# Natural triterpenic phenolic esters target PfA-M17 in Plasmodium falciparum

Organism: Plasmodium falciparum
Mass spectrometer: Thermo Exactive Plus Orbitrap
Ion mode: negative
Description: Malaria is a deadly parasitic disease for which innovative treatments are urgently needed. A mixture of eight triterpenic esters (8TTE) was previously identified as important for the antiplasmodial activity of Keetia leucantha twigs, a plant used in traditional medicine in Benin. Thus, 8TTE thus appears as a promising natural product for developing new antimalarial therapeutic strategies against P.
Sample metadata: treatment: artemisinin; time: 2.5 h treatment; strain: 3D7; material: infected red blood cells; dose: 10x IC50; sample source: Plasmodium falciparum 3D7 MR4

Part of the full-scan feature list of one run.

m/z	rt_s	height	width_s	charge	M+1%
359.254	1038	6.3e6	13	1	20
353.048	1041	5.3e6	5	1	22
261.133	1049	6.5e6	6	1	13
254.139	1050	6.3e6	6	1	15
270.243	1052	2.4e7	7	1	17
288.180	1053	2.8e7	7	1	16
300.253	1056	1.8e7	2	-	-
300.253	1059	3.3e7	3	1	19
469.290	1060	1.1e7	5	1	25
455.311	1061	6.5e6	12	1	26
453.295	1062	9.5e7	5	1	27
439.316	1063	7.5e6	6	1	27
272.186	1064	1.7e7	7	1	16
471.306	1064	8.7e6	6	1	27
507.342	1065	6.3e6	5	1	31
499.301	1067	2.5e7	6	1	27
340.212	1067	1.5e7	7	1	20
272.150	1068	1.1e7	6	1	14
284.258	1075	6.1e7	2	-	-
298.201	1075	2.0e7	6	1	17
292.175	1075	7.7e6	8	1	15
300.253	1076	6.4e7	6	1	19
517.420	1078	4.7e6	6	1	33
266.175	1078	4.7e6	6	1	17
569.524	1079	2.9e7	4	1	36
316.175	1079	1.8e7	6	1	16
541.420	1079	1.2e7	4	1	31
284.258	1079	3.3e8	6	1	18
346.276	1079	2.9e7	7	1	18
345.279	1079	6.9e6	6	1	3
485.321	1082	5.5e6	4	1	25
428.311	1082	5.0e6	7	1	22
288.180	1084	7.3e7	5	1	16
513.425	1084	2.9e7	5	1	32
340.212	1085	1.3e7	6	1	20
358.259	1085	1.0e7	6	1	20
450.296	1087	5.8e6	4	1	25
456.314	1087	5.4e6	8	-	-
507.342	1087	4.7e6	4	1	32
453.296	1089	2.0e8	4	1	28
285.261	1091	2.9e7	4	-	-
455.310	1091	2.0e7	8	-	-
258.170	1091	8.5e6	5	1	15
272.149	1091	7.9e6	5	1	14
258.134	1092	9.6e6	5	1	13
300.217	1093	1.0e7	6	1	17
513.425	1093	5.3e6	6	1	32
296.186	1097	2.2e7	6	1	18
264.196	1097	1.8e7	6	1	16
274.201	1097	9.2e6	6	1	17
469.327	1097	6.1e6	8	1	28
270.205	1098	7.7e6	4	1	16
300.253	1099	1.1e7	8	1	19
495.415	1099	8.3e6	6	1	31
270.170	1100	1.2e8	6	1	16
451.317	1100	5.0e6	4	1	27
284.222	1101	5.8e6	6	1	16
301.176	1101	6.6e6	5	1	14
282.170	1102	6.2e6	10	1	17
453.296	1106	1.0e7	6	1	28
298.201	1106	1.1e8	3	1	17
597.410	1107	9.7e6	4	1	36
525.353	1107	5.7e6	5	1	30
268.191	1107	5.2e6	7	1	16
286.165	1108	9.9e6	6	1	15
258.170	1110	8.2e6	6	1	14
268.155	1110	5.9e6	5	1	16
298.273	1110	5.1e6	6	1	20
343.259	1113	7.0e6	6	1	20
256.155	1114	5.4e6	12	1	14
509.358	1114	1.6e7	6	1	30
282.206	1115	4.7e7	5	1	18
342.227	1115	3.2e7	6	1	20
280.191	1116	2.5e7	6	1	16
302.196	1117	9.3e6	12	1	16
372.274	1120	2.8e7	5	1	22
284.222	1120	2.0e7	6	1	17
329.244	1120	5.0e6	6	1	20
254.175	1120	6.0e6	8	1	16
342.300	1121	1.3e7	4	1	21
272.186	1121	2.3e7	6	1	16
473.322	1123	6.8e6	4	1	27
306.191	1123	7.1e7	6	1	16
487.337	1124	1.9e7	3	1	27
296.186	1125	1.2e8	3	1	17
543.363	1125	9.9e6	5	1	31
537.353	1125	4.8e6	4	1	32
593.379	1126	6.1e6	4	1	35
338.196	1126	1.1e7	4	1	20
278.175	1126	1.0e7	5	1	18
370.259	1130	7.6e6	6	1	21
388.269	1130	6.3e6	6	1	23
343.259	1130	6.3e6	8	1	19
425.337	1131	7.0e6	5	1	25
481.400	1132	5.5e6	7	1	33
298.274	1132	1.1e7	5	1	18
300.181	1133	5.8e6	9	1	17
282.206	1134	1.1e7	13	1	17
300.217	1134	1.0e7	7	1	17
397.306	1134	5.9e6	11	1	26
360.238	1134	5.7e6	6	1	21
316.212	1135	2.0e7	7	1	17
458.311	1135	5.9e6	4	1	25
342.300	1135	4.8e6	6	1	21
376.233	1136	7.1e6	4	1	19
399.321	1137	2.1e7	10	1	24
315.227	1137	1.2e7	19	1	17
328.212	1138	1.6e7	6	1	19
268.191	1138	8.9e6	6	1	16
302.196	1138	8.4e6	6	1	16
511.373	1139	5.7e6	5	1	29
385.270	1139	5.3e6	7	1	22
485.358	1141	6.0e6	4	1	28
326.196	1141	1.0e7	5	1	18
310.201	1142	1.1e8	5	1	19
553.384	1142	1.2e7	4	1	33
359.254	1142	8.6e6	7	1	19
621.410	1142	7.5e6	4	1	33
284.222	1142	7.4e6	12	-	-
341.243	1142	5.1e6	6	1	20
312.289	1144	2.8e7	5	1	20
354.227	1148	3.6e7	5	1	21
288.181	1148	1.0e7	7	1	16
353.243	1148	8.4e6	7	1	21
300.217	1148	7.0e6	7	1	17
383.254	1148	4.8e6	10	1	23
280.191	1148	2.6e7	6	1	17
326.232	1148	1.9e7	5	1	20
266.212	1148	5.6e6	5	1	17
281.175	1148	5.3e6	6	1	16
254.175	1149	1.3e7	6	1	16
266.175	1149	5.7e6	10	1	15
316.212	1151	3.5e7	5	1	18
284.186	1151	1.8e7	5	1	16
340.212	1151	1.8e7	7	1	19
376.233	1151	8.2e6	5	1	19
359.254	1151	1.3e7	8	1	20
416.020	1152	8.2e6	4	1	9
286.201	1152	7.2e6	16	1	18
295.202	1152	6.1e6	9	1	19
593.379	1154	7.0e6	3	1	32
330.227	1154	5.1e6	7	1	18
296.186	1155	1.4e8	5	1	18
369.238	1155	2.9e7	5	1	21
343.259	1155	1.3e8	5	1	20
314.196	1155	2.5e7	4	1	17
357.238	1155	5.8e6	10	1	18
346.222	1155	5.8e6	6	1	18
312.290	1156	5.9e7	6	1	21
310.202	1156	3.1e7	6	1	19
256.191	1156	1.6e7	8	1	14
374.307	1156	7.9e6	5	1	21
283.238	1156	5.9e6	5	1	17
297.217	1156	5.7e6	6	1	18
319.214	1156	5.2e6	4	1	16
353.243	1157	1.6e7	4	1	21
579.399	1157	1.6e7	4	1	34
348.264	1157	1.5e7	4	1	24
342.300	1157	1.0e7	7	1	17
312.181	1157	4.6e7	8	1	17
268.191	1157	2.1e7	4	1	16
328.212	1157	1.8e7	6	1	18
373.269	1157	5.2e6	15	1	22
595.503	1158	1.3e7	4	1	37
593.415	1158	7.1e6	4	1	30
636.457	1158	4.8e6	3	1	40
318.183	1158	1.9e7	6	1	17
424.305	1158	6.7e6	5	1	26
370.258	1158	6.2e6	5	1	21
342.227	1159	1.5e8	5	1	20
282.206	1159	6.1e7	5	1	17
595.394	1159	2.3e7	4	1	33
565.420	1159	6.1e6	4	1	34
509.358	1160	1.2e7	6	1	30
539.405	1160	7.0e6	6	1	31
597.410	1160	6.3e6	4	1	37
276.159	1160	5.3e6	5	1	15
525.389	1161	2.2e7	3	1	31
383.254	1161	1.1e7	5	1	22
326.233	1162	1.1e7	6	-	-
320.207	1162	8.7e6	6	-	-
342.245	1162	8.1e6	2	-	-
360.238	1163	3.2e7	5	1	20
341.243	1164	5.7e7	5	1	20
281.222	1164	1.6e7	5	1	18
265.228	1164	1.2e7	5	1	17
300.217	1164	1.0e7	8	1	17
380.243	1164	7.7e6	6	1	22
297.217	1165	7.3e6	6	1	21
650.473	1166	9.6e6	5	1	38
367.259	1166	2.7e8	5	1	22
326.305	1166	2.6e8	5	1	22
388.323	1166	2.1e7	5	1	21
735.525	1166	1.5e7	4	1	44
653.618	1166	1.2e7	4	1	43
387.326	1166	5.3e6	5	1	16
667.499	1167	4.6e6	4	1	41
252.160	1167	1.1e7	5	1	16
260.186	1168	4.7e6	5	1	15
395.290	1169	1.2e7	6	1	24
324.217	1169	9.1e6	5	1	17
326.233	1170	2.3e7	7	1	19
256.191	1170	1.7e7	5	1	16
677.483	1170	1.0e7	3	1	39
310.201	1170	8.6e6	6	1	18
345.194	1170	8.3e6	5	1	17
335.269	1170	5.8e6	5	1	19
309.217	1171	2.5e7	5	1	18
369.238	1171	2.4e7	5	1	20
608.426	1171	1.0e7	4	1	39
298.201	1172	4.1e7	7	1	17
268.191	1172	1.1e8	5	1	16
578.415	1172	2.4e7	4	1	36
537.389	1172	6.4e6	4	1	30
394.258	1173	4.9e7	5	1	24
603.436	1173	8.0e6	4	1	38
453.368	1174	7.2e6	6	1	29
334.238	1174	6.6e6	6	1	20
350.232	1174	4.6e6	5	1	21
299.233	1175	1.7e7	23	1	18
275.186	1177	8.8e6	5	1	16
354.227	1178	1.2e8	5	1	21
280.191	1178	4.6e7	6	1	17
340.212	1178	8.7e6	6	1	18
337.285	1178	7.2e6	5	1	20
251.152	1178	7.2e6	4	1	13
330.183	1178	6.0e6	6	1	20
282.206	1179	2.0e8	4	1	18
342.227	1179	1.7e8	4	1	20
359.254	1179	1.7e7	8	1	20
318.183	1179	6.8e6	6	1	18
370.258	1179	5.6e6	5	1	20
328.211	1179	1.1e7	7	1	18
372.274	1179	5.6e6	4	1	20
621.519	1180	2.0e7	4	1	40
607.504	1180	5.1e6	4	1	40
609.519	1180	3.0e7	4	1	39
409.342	1180	1.2e7	5	1	28
266.212	1180	1.0e7	6	1	16
330.227	1180	5.6e6	17	-	-
326.305	1181	2.6e8	5	1	22
388.323	1181	2.8e7	6	1	21
653.618	1181	1.2e7	4	1	46
387.326	1181	7.1e6	6	-	-
252.160	1181	5.6e6	6	1	13
437.337	1182	1.6e7	5	1	27
381.275	1183	1.7e7	4	1	24
475.362	1183	1.2e7	4	1	27
310.201	1183	5.3e6	6	1	18
254.212	1184	1.2e7	4	1	16
439.316	1185	1.0e7	13	1	27
385.270	1185	5.0e6	8	1	22
341.243	1186	1.6e7	4	1	21
281.222	1186	5.2e6	4	1	16
270.207	1189	9.7e6	18	1	15
316.248	1189	7.9e6	5	1	18
394.258	1190	6.5e7	5	1	25
312.217	1190	4.0e7	8	1	19
565.420	1190	2.1e7	4	1	34
344.243	1190	1.5e7	12	1	19
292.193	1190	8.9e6	4	1	12
513.389	1190	4.8e6	5	1	29
332.243	1190	8.3e6	5	1	20
437.337	1190	7.4e6	4	1	27
461.358	1190	7.3e6	3	1	27
483.379	1190	7.2e6	4	1	29
272.222	1191	4.9e6	5	1	17
531.400	1192	6.9e6	4	1	28
352.248	1192	6.1e6	6	1	22
360.238	1193	6.9e7	5	1	20
396.274	1193	7.4e6	7	1	24
355.259	1193	5.7e6	9	-	-
282.206	1194	7.4e7	6	1	18
277.180	1194	8.4e6	4	1	18
634.478	1194	5.2e6	4	1	40
411.285	1194	1.2e7	6	1	24
359.254	1195	5.8e6	7	1	17
394.306	1196	7.2e6	7	1	24
403.259	1196	5.6e6	4	1	26
343.259	1197	2.0e7	6	1	19
383.254	1198	5.8e6	6	1	21
323.233	1198	5.5e6	5	1	20
332.243	1199	9.2e6	5	1	20
357.239	1199	1.2e7	5	1	21
263.212	1200	2.4e7	4	1	17
371.327	1202	7.2e6	6	1	23
409.306	1202	4.8e6	6	1	25
325.249	1203	8.8e7	4	1	20
265.228	1203	1.7e7	4	1	18
453.368	1203	1.1e7	6	1	28
427.280	1203	5.2e6	10	1	24
328.212	1204	1.2e7	5	1	19
268.191	1204	5.1e6	6	1	15
299.233	1204	2.0e7	6	1	17
335.210	1204	7.4e6	6	1	16
324.217	1205	2.2e7	5	1	19
284.222	1206	2.5e7	6	1	17
368.243	1206	9.0e6	5	1	23
425.301	1208	2.0e7	6	1	26
351.264	1209	4.2e7	5	1	22
399.321	1209	6.7e6	10	1	25
279.207	1210	7.1e6	8	1	18
335.233	1211	5.5e6	2	-	-
393.275	1211	5.4e6	6	1	25
342.227	1211	3.8e7	6	1	20
318.183	1211	4.7e6	5	1	19
282.207	1212	1.5e7	6	1	18
266.212	1215	1.1e7	6	1	18
326.233	1215	2.0e8	4	1	20
340.248	1215	4.0e7	4	1	21
299.233	1216	2.8e7	5	1	18
369.274	1216	2.3e7	6	1	21
343.259	1216	1.2e7	7	1	20
359.254	1216	7.1e7	5	1	20
389.257	1217	5.9e6	6	1	15
414.304	1217	5.3e6	10	-	-
265.147	1218	4.0e7	4	1	13
397.270	1220	8.2e6	6	1	23
423.321	1220	8.7e6	6	1	27
270.207	1221	4.0e7	5	1	16
357.275	1221	2.3e7	5	1	21
413.301	1221	2.2e7	10	-	-
353.280	1221	6.0e6	10	1	22
332.223	1221	5.9e6	5	1	12
346.259	1221	5.7e6	5	1	19
297.254	1221	4.9e6	5	1	18
392.243	1221	7.2e6	4	1	24
399.285	1222	2.9e7	6	1	24
339.264	1222	7.3e6	4	1	20
438.357	1224	7.6e6	6	1	28
425.301	1229	6.6e6	6	1	25
523.374	1229	4.7e6	5	1	32
344.243	1229	7.7e6	5	1	21
354.264	1235	5.8e6	5	1	20
427.280	1236	5.7e6	6	1	25
413.301	1236	2.1e7	5	1	23
483.342	1236	5.5e6	8	1	28
353.280	1236	5.1e6	6	1	22
430.279	1238	5.5e6	7	1	25
523.374	1238	4.9e6	5	1	33
385.306	1238	3.4e7	5	1	23
412.269	1238	2.5e7	5	1	24
284.222	1239	5.0e6	6	1	17
441.332	1244	7.7e6	8	1	25
345.275	1246	3.9e7	5	1	21
438.357	1247	1.6e7	6	1	27
281.223	1248	8.0e6	6	1	18
421.306	1249	6.5e6	5	1	25
371.290	1250	3.7e7	5	1	22
428.312	1250	2.4e7	5	1	25
296.222	1250	1.4e7	5	1	17
433.307	1251	4.9e6	6	1	22
284.222	1254	5.1e7	5	1	18
467.347	1254	7.1e6	7	1	28
293.178	1256	6.0e6	4	1	16
428.348	1257	6.0e6	6	1	24
400.306	1257	6.9e6	5	-	-
354.264	1259	6.8e6	7	1	20
377.257	1260	9.8e6	6	1	22
283.238	1260	8.3e7	5	1	17
401.301	1260	3.0e7	5	1	23
341.280	1260	7.4e6	6	1	20
345.255	1260	5.9e6	6	1	19
344.243	1262	9.0e6	6	1	19
397.306	1264	2.3e7	5	1	24
413.374	1266	1.5e7	5	1	27
270.207	1266	5.6e6	5	1	16
425.301	1267	4.8e6	6	1	23
415.316	1270	9.6e6	9	1	24
400.306	1271	2.5e7	5	1	24
467.347	1273	1.2e7	5	1	29
272.222	1274	6.1e6	5	1	18
371.290	1275	5.9e6	6	1	22
255.232	1275	3.8e7	8	1	17
374.254	1278	5.8e6	6	1	25
413.374	1279	2.4e7	7	1	26
397.306	1280	5.0e6	8	1	24
483.342	1282	6.6e6	6	1	29
415.316	1284	1.1e8	5	1	25
355.296	1284	3.0e7	6	1	21
391.272	1284	2.6e7	6	1	23
483.379	1288	5.7e6	6	1	30
427.389	1290	8.9e7	6	1	28
489.407	1290	1.3e7	6	1	26
284.222	1295	1.3e7	5	1	17
413.374	1297	2.3e7	5	1	26
483.379	1298	7.3e6	5	1	27
413.301	1301	5.5e6	6	1	24
283.263	1302	1.4e7	11	1	19
427.389	1312	1.0e8	5	1	28
489.407	1312	1.5e7	5	1	26
254.248	1312	5.3e6	5	1	17
397.306	1314	8.8e6	5	1	23
281.248	1314	9.8e6	9	1	19
415.317	1315	2.0e7	6	1	24
355.296	1315	7.4e6	6	1	22
473.281	1324	9.0e6	6	1	31
411.358	1333	4.6e6	7	1	26
345.275	1337	5.4e6	6	1	24
